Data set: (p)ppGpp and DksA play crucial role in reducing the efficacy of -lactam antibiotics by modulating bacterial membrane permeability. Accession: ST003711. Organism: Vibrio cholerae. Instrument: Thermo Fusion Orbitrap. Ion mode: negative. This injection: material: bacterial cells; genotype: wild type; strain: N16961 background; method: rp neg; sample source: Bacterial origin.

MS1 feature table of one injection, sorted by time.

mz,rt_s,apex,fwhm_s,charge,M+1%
135.902,152,1.6e4,120,-,-
141.056,152,1.4e4,19,-,-
276.018,152,1.1e4,7,-,-
379.037,152,8.6e3,11,-,-
196.894,152,2.8e3,11,-,-
187.098,154,1.4e4,333,-,-
91.013,154,1.2e4,32,-,-
185.046,154,1.1e4,16,-,-
220.147,154,6.6e3,113,-,-
203.844,154,5.5e3,58,-,-
213.873,154,5.1e3,94,-,-
113.061,154,4.4e3,50,-,-
141.019,154,3.2e3,30,-,-
127.002,154,3.0e3,34,-,-
377.005,154,2.8e3,25,-,-
251.018,155,1.1e4,19,-,-
142.996,155,1.0e4,96,-,-
76.012,155,8.6e3,97,-,-
184.916,155,6.4e3,138,-,-
258.819,155,3.6e3,23,-,-
250.145,155,2.7e3,9,-,-
307.856,157,2.4e4,157,-,-
187.874,157,1.2e4,94,-,-
323.900,157,8.7e3,97,-,-
186.929,157,4.5e3,94,-,-
174.887,157,4.1e3,14,-,-
608.080,157,4.1e3,14,-,-
92.010,157,3.1e3,7,-,-
324.859,157,2.9e3,16,-,-
163.941,159,1.6e4,87,-,-
163.847,159,8.5e3,99,-,-
488.829,159,7.2e3,25,-,-
263.956,159,5.2e3,67,-,-
190.018,159,4.4e3,7,-,-
391.888,159,4.3e3,55,-,-
181.947,159,3.4e3,12,-,-
112.004,159,3.4e3,14,-,-
434.072,159,3.2e3,14,-,-
240.911,159,2.6e3,14,-,-
88.988,161,1.4e4,111,-,-
375.844,161,9.3e3,99,-,-
101.941,161,8.1e3,113,-,-
148.061,161,6.5e3,122,-,-
226.995,161,3.3e3,25,-,-
327.877,161,3.0e3,18,-,-
216.937,161,2.6e3,18,-,-
161.842,161,2.5e3,16,-,-
344.979,161,2.4e3,18,-,-
90.773,162,1.2e4,12,-,-
91.235,162,1.1e4,7,-,-
161.850,162,9.2e3,96,-,-
292.909,162,7.4e3,104,-,-
350.858,162,4.9e3,28,-,-
117.936,162,4.6e3,35,-,-
94.925,162,4.2e3,30,-,-
147.942,162,3.0e3,12,-,-
315.952,162,3.0e3,16,-,-
323.029,162,2.9e3,11,-,-
154.928,162,2.6e3,21,-,-
90.993,164,1.5e4,21,-,-
193.012,164,1.4e4,14,-,-
401.926,164,3.3e3,32,-,-
105.019,166,3.0e4,42,-,-
276.018,166,2.0e4,7,-,-
321.016,166,1.4e4,9,-,-
137.899,166,7.0e3,108,-,-
201.802,166,4.5e3,48,-,-
183.913,166,3.2e3,23,-,-
228.963,166,2.8e3,19,-,-
275.010,168,2.4e4,9,-,-
136.863,168,1.5e4,34,-,-
389.003,168,6.9e3,7,-,-
342.997,168,6.7e3,7,-,-
278.018,168,6.3e3,7,-,-
289.886,168,5.9e3,131,-,-
387.115,168,2.8e3,11,-,-
126.019,168,2.6e3,41,-,-
173.118,169,4.7e3,12,-,-
126.031,169,3.4e3,7,-,-
214.893,169,2.7e3,9,-,-
297.901,171,4.1e3,96,-,-
90.994,173,1.1e4,18,-,-
365.884,173,7.2e3,198,-,-
104.928,175,2.8e3,30,-,-
118.022,175,2.2e3,12,-,-
103.040,177,3.2e4,12,-,-
257.078,177,2.8e4,14,-,-
90.993,177,2.0e4,51,-,-
91.015,177,1.3e4,9,-,-
182.900,177,5.5e3,46,-,-
324.846,177,4.1e3,92,-,-
304.914,177,4.0e3,55,-,-
350.858,177,3.9e3,9,-,-
257.919,177,3.4e3,42,-,-
118.933,177,3.1e3,18,-,-
228.905,177,3.0e3,7,-,-
363.893,177,2.9e3,23,-,-
401.852,177,2.7e3,12,-,-
389.037,178,8.3e3,16,-,-
256.893,178,7.4e3,159,-,-
201.038,178,7.0e3,9,-,-
186.934,178,5.0e3,104,-,-
286.908,178,4.7e3,50,-,-
192.932,178,3.9e3,21,-,-
240.911,178,3.3e3,16,-,-
91.055,178,2.3e3,18,-,-
162.982,180,2.8e4,9,-,-
161.045,180,1.4e4,35,-,-
251.864,180,1.2e4,7,-,-
118.992,180,1.2e4,12,-,-
123.946,180,1.1e4,205,-,-
90.996,180,8.5e3,14,-,-
360.858,180,2.5e3,19,-,-
252.997,182,2.7e4,9,-,-
261.893,182,2.0e4,9,-,-
281.950,182,1.8e4,7,-,-
271.921,182,1.6e4,9,-,-
215.887,182,1.5e4,9,-,-
235.945,182,1.3e4,9,-,-
225.916,182,1.3e4,9,-,-
217.884,182,1.2e4,9,-,-
263.890,182,1.2e4,11,-,-
205.035,182,9.9e3,12,-,-
253.861,182,8.7e3,9,-,-
311.875,182,7.1e3,9,-,-
225.002,182,6.6e3,9,-,-
421.884,182,6.5e3,150,-,-
297.827,182,5.6e3,65,-,-
162.042,182,5.5e3,9,-,-
321.904,182,5.5e3,9,-,-
403.879,182,4.4e3,92,-,-
292.870,182,2.7e3,14,-,-
74.025,182,2.4e3,19,-,-
92.010,184,4.6e3,14,-,-
124.894,184,4.3e3,32,-,-
169.834,184,3.8e3,28,-,-
140.035,184,3.1e3,53,-,-
174.865,184,3.0e3,16,-,-
301.918,184,2.8e3,11,-,-
633.127,185,1.7e4,21,-,-
209.949,185,5.0e3,140,-,-
196.885,185,3.9e3,76,-,-
117.936,185,3.0e3,12,-,-
309.870,185,2.2e3,19,-,-
228.051,187,1.3e4,11,-,-
268.044,187,7.1e3,11,-,-
655.109,187,4.8e3,23,-,-
211.914,187,3.6e3,42,-,-
344.979,187,2.5e3,9,-,-
479.869,187,2.4e3,12,-,-
156.067,187,2.3e3,34,-,-
307.891,189,1.5e4,104,-,-
439.889,189,8.2e3,188,-,-
91.235,189,7.9e3,27,-,-
325.901,189,6.9e3,51,-,-
288.073,189,6.4e3,28,-,-
456.862,189,4.4e3,53,-,-
163.839,189,4.0e3,46,-,-
266.851,189,3.4e3,48,-,-
256.921,189,3.3e3,41,-,-
125.024,189,3.0e3,32,-,-
127.015,191,1.7e4,423,-,-
218.067,191,1.6e4,11,-,-
147.939,191,3.8e3,87,-,-
169.087,191,3.7e3,25,-,-
95.025,191,3.6e3,21,-,-
209.834,192,1.8e4,99,-,-
361.872,192,4.7e3,92,-,-
94.925,192,4.3e3,23,-,-
456.879,192,3.4e3,14,-,-
151.040,192,3.3e3,14,-,-
185.118,192,3.0e3,34,-,-
106.944,192,2.9e3,30,-,-
322.887,192,2.8e3,16,-,-
160.844,194,8.5e3,51,-,-
320.904,194,6.2e3,76,-,-
337.044,194,4.6e3,9,-,-
159.894,194,2.9e3,39,-,-
119.947,196,2.7e4,11,-,-
134.047,196,2.7e4,11,1,9
91.014,196,2.1e4,14,-,-
90.992,196,1.6e4,23,-,-
208.932,196,8.2e3,39,-,-
146.934,196,3.9e3,65,-,-
167.837,196,3.8e3,41,-,-
246.864,196,3.7e3,19,-,-
152.925,196,3.5e3,27,-,-
192.929,198,2.9e4,23,-,-
511.853,198,3.7e3,41,-,-
88.012,198,3.5e3,74,-,-
141.912,198,2.7e3,12,-,-
182.955,198,2.3e3,11,-,-
102.949,200,1.8e4,397,-,-
375.878,200,1.3e4,99,-,-
113.024,200,1.3e4,207,-,-
114.990,200,6.1e3,78,-,-
257.919,200,4.3e3,44,-,-
365.849,200,3.2e3,37,-,-
190.858,200,2.9e3,19,-,-
159.986,200,2.9e3,21,-,-
227.967,200,2.9e3,14,-,-
174.887,200,2.8e3,35,-,-
369.844,200,2.7e3,16,-,-
139.015,200,2.2e3,19,-,-
507.876,201,3.9e3,58,-,-
182.900,201,3.2e3,12,-,-
179.035,201,3.1e3,21,-,-
127.002,201,3.0e3,12,-,-
324.908,201,2.8e3,16,-,-
265.878,201,2.8e3,14,-,-
509.797,201,2.7e3,11,-,-
105.936,201,2.6e3,16,-,-
492.806,203,4.8e3,113,-,-
246.965,203,3.0e3,28,-,-
371.901,205,2.3e4,101,-,-
323.910,205,4.2e3,18,-,-
472.834,205,3.8e3,34,-,-
162.933,205,3.7e3,19,-,-
233.947,205,3.7e3,60,-,-
168.887,205,3.3e3,19,-,-
301.918,205,3.0e3,16,-,-
110.025,205,2.4e3,25,-,-
197.890,207,2.7e4,99,-,-
443.866,207,9.9e3,51,-,-
199.887,207,8.4e3,170,-,-
311.100,207,7.3e3,16,-,-
443.831,207,5.9e3,34,-,-
223.902,207,4.0e3,18,-,-
157.863,207,4.0e3,46,-,-
333.865,207,2.7e3,12,-,-
222.830,207,2.6e3,37,-,-
224.827,207,2.6e3,27,-,-
130.051,208,1.1e4,282,-,-
257.078,208,7.6e3,7,-,-
344.146,208,4.0e3,11,-,-
220.845,208,3.8e3,19,-,-
342.825,208,3.8e3,37,-,-
556.816,208,3.7e3,42,-,-
237.898,208,3.3e3,30,-,-
680.102,208,2.5e3,23,-,-
102.019,210,2.9e4,122,-,-
353.896,210,1.5e4,156,-,-
191.932,210,8.7e3,126,-,-
384.862,210,6.0e3,67,-,-
387.875,210,2.7e3,9,-,-
345.080,212,9.2e3,7,-,-
388.891,212,5.6e3,67,-,-
433.837,212,3.2e3,27,-,-
104.928,212,3.0e3,19,-,-
452.923,214,5.5e3,41,-,-
213.004,214,5.4e3,14,-,-
223.963,214,5.2e3,264,-,-
170.944,214,5.0e3,80,-,-
446.906,214,5.0e3,62,-,-
208.937,214,4.3e3,25,-,-
217.850,214,4.3e3,37,-,-
231.944,214,4.2e3,25,-,-
155.071,214,3.8e3,32,-,-
107.994,214,3.4e3,18,-,-
524.849,214,2.8e3,18,-,-
151.040,214,2.6e3,12,-,-
91.055,214,2.2e3,16,-,-
188.056,215,1.7e4,9,-,-
188.933,215,1.5e4,358,-,-
170.046,215,9.8e3,7,-,-
127.002,215,5.5e3,58,-,-
324.881,215,5.3e3,57,-,-
330.899,215,4.3e3,32,-,-
286.908,215,4.2e3,78,-,-
123.020,215,3.3e3,25,-,-
387.115,215,3.2e3,42,-,-
225.927,215,2.9e3,14,-,-
216.871,215,2.4e3,16,-,-
90.976,215,2.3e3,12,-,-
396.891,217,4.9e3,74,-,-
304.909,217,4.7e3,50,-,-
116.907,217,4.1e3,12,-,-
255.922,217,4.0e3,34,-,-
479.869,217,3.4e3,19,-,-
247.885,217,3.2e3,21,-,-
159.030,219,2.1e4,12,-,-
163.929,219,1.0e4,136,-,-
679.099,219,9.6e3,23,-,-
269.845,219,6.3e3,94,-,-
367.907,219,6.2e3,97,-,-
460.856,219,5.0e3,51,-,-
241.892,219,4.6e3,18,-,-
83.014,219,3.5e3,16,-,-
700.079,219,3.3e3,16,-,-
263.856,219,3.3e3,7,-,-
216.937,219,2.9e3,23,-,-
311.944,219,2.7e3,21,-,-
199.805,221,1.3e4,18,-,-
264.935,221,4.0e3,12,-,-
201.802,221,3.8e3,19,-,-
197.852,221,2.7e3,16,-,-
297.862,221,2.6e3,14,-,-
165.844,221,2.5e3,16,-,-
91.014,223,1.8e4,14,-,-
370.886,223,5.8e3,12,-,-
181.917,223,4.5e3,44,-,-
256.822,223,4.5e3,46,-,-
182.900,223,4.1e3,18,-,-
401.852,223,3.9e3,39,-,-
240.911,223,3.4e3,27,-,-
191.855,224,1.9e4,87,-,-
185.866,224,1.5e4,44,-,-
126.881,224,1.0e4,51,-,-
153.900,224,7.3e3,108,-,-
223.840,224,7.3e3,221,-,-
171.103,224,5.9e3,19,-,-
258.819,224,5.5e3,41,-,-
163.839,224,5.5e3,11,-,-
188.861,224,4.9e3,44,-,-
240.929,224,4.0e3,50,-,-
209.935,224,3.4e3,28,-,-
156.030,224,2.3e3,12,-,-
127.040,226,2.5e4,7,-,-
170.871,226,2.4e4,99,-,-
259.130,226,2.3e4,7,-,-
141.868,226,1.2e4,127,-,-
689.088,226,1.1e4,28,-,-
161.876,226,6.5e3,27,-,-
179.035,226,4.7e3,30,-,-
177.040,226,4.3e3,21,-,-
173.118,226,3.9e3,55,-,-
199.098,226,2.6e3,16,-,-
365.849,226,2.1e3,12,-,-
117.929,228,2.9e4,34,-,-
144.943,228,1.0e4,198,-,-
133.050,228,5.2e3,7,-,-
350.928,228,4.0e3,28,-,-
463.896,228,3.9e3,18,-,-
530.866,228,3.7e3,48,-,-
201.113,228,3.7e3,76,-,-
201.889,228,3.3e3,7,-,-
152.925,228,2.9e3,12,-,-
271.010,228,2.9e3,14,-,-
183.027,230,3.0e4,7,-,-
267.848,230,3.0e4,101,-,-
394.891,230,1.8e4,99,-,-
316.948,230,1.8e4,87,-,-
136.863,230,1.5e4,46,-,-
411.012,230,1.5e4,7,-,-
325.862,230,1.2e4,200,-,-
551.082,230,6.8e3,11,2,46
178.087,230,5.7e3,39,-,-
185.046,230,5.4e3,16,-,-
238.109,230,4.6e3,41,-,-
162.893,230,3.4e3,30,-,-
511.853,230,3.0e3,12,-,-
357.105,231,2.0e4,5,-,-
378.919,231,1.1e4,65,-,-
143.035,231,7.8e3,260,-,-
535.618,231,6.6e3,18,-,-
377.006,233,3.4e3,34,-,-
525.128,235,2.9e4,18,2,41
135.031,235,2.3e4,9,-,-
217.119,235,2.0e4,7,-,-
385.108,235,8.7e3,7,-,-
247.885,235,3.3e3,14,-,-
427.007,237,3.1e4,7,-,-
340.043,237,2.3e4,7,-,-
367.062,237,2.3e4,7,-,-
171.030,237,1.0e4,14,-,-
68.996,237,3.2e3,42,-,-
125.024,237,3.0e3,12,-,-
376.067,238,2.6e4,7,-,-
88.004,240,1.4e4,434,-,-
114.990,240,7.3e3,27,-,-
266.851,240,3.2e3,7,-,-
112.004,240,3.1e3,34,-,-
197.808,242,1.9e4,46,-,-
195.811,242,1.5e4,28,-,-
603.661,242,1.3e4,11,2,60
443.865,242,9.7e3,23,-,-
878.176,242,7.1e3,12,-,-
325.901,242,5.2e3,30,-,-
163.839,242,4.1e3,12,-,-
278.903,242,2.3e3,12,-,-
207.837,244,3.3e4,60,-,-
192.929,244,2.4e4,7,-,-
332.147,244,1.4e4,7,-,-
143.865,244,7.8e3,41,-,-
91.235,244,5.1e3,37,-,-
336.859,244,4.9e3,55,-,-
297.827,244,4.8e3,46,-,-
320.904,244,4.6e3,46,-,-
426.022,244,4.4e3,11,-,-
511.853,244,4.1e3,18,-,-
361.872,244,3.8e3,23,-,-
201.889,244,3.4e3,19,-,-
222.950,244,3.4e3,11,-,-
203.844,244,3.4e3,19,-,-
238.937,244,3.1e3,14,-,-
442.894,244,3.1e3,16,-,-
182.955,244,2.8e3,16,-,-
500.096,246,9.1e3,12,-,-
138.907,246,5.4e3,287,-,-
295.905,246,4.2e3,9,-,-
